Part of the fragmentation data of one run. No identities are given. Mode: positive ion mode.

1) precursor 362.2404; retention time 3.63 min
> 362.240  100.0
> 360.241  5.3

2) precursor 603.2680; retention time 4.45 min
> 433.179  10.0
> 417.164  5.9
> 416.166  29.1
> 415.162  100.0
> 281.090  9.9
> 264.082  5.6
> 263.079  62.3
> 246.071  12.6
> 245.069  64.4
> 228.061  4.5
> 227.057  48.9
> 209.051  4.9

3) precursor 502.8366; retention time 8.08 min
> 377.209  23.6
> 333.185  74.8
> 290.164  38.6
> 289.162  41.8
> 177.111  57.3
> 166.091  62.2
> 144.076  25.3
> 133.086  100.0
> 124.082  24.0
> 102.065  22.3

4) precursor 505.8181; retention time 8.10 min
> 505.815  100.0
> 429.318  59.3
> 333.193  11.7
> 295.304  8.7
> 177.113  12.1
> 133.085  11.6

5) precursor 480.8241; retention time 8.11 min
> 479.267  30.9
> 377.214  31.4
> 333.190  52.2
> 289.161  54.3
> 177.111  45.4
> 166.090  47.5
> 155.099  34.0
> 133.086  100.0

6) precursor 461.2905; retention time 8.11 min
> 461.287  100.0
> 458.277  6.1
> 289.161  5.3
> 233.072  6.2
> 177.113  7.9
> 144.079  7.9
> 122.063  6.7

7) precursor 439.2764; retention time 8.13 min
> 439.276  100.0
> 437.263  10.3
> 436.259  8.4
> 333.181  12.6
> 177.111  14.1
> 144.075  6.4
> 133.087  10.0

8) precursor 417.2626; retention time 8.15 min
> 417.260  100.0
> 415.301  42.1
> 414.749  21.7
> 282.277  15.6
> 154.934  25.3
> 136.921  49.5
> 133.086  15.6

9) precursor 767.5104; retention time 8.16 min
> 767.512  100.0
> 133.085  1.2

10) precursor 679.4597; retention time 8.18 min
> 679.815  0.6
> 679.460  100.0

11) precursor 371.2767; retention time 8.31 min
> 371.277  100.0
> 355.340  0.6
> 354.335  3.2
> 312.318  0.7
> 311.313  4.9
> 310.309  19.5
> 284.265  0.6
> 283.262  2.8

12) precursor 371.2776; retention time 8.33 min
> 371.277  100.0
> 355.338  0.8
> 354.335  3.7
> 311.313  4.4
> 310.309  22.3
> 284.266  3.9
> 283.262  15.9

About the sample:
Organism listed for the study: Homo sapiens
MS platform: maXis
Health: asthma
Material: child mattress dust
Data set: Mattress Dust
Tags: asthma
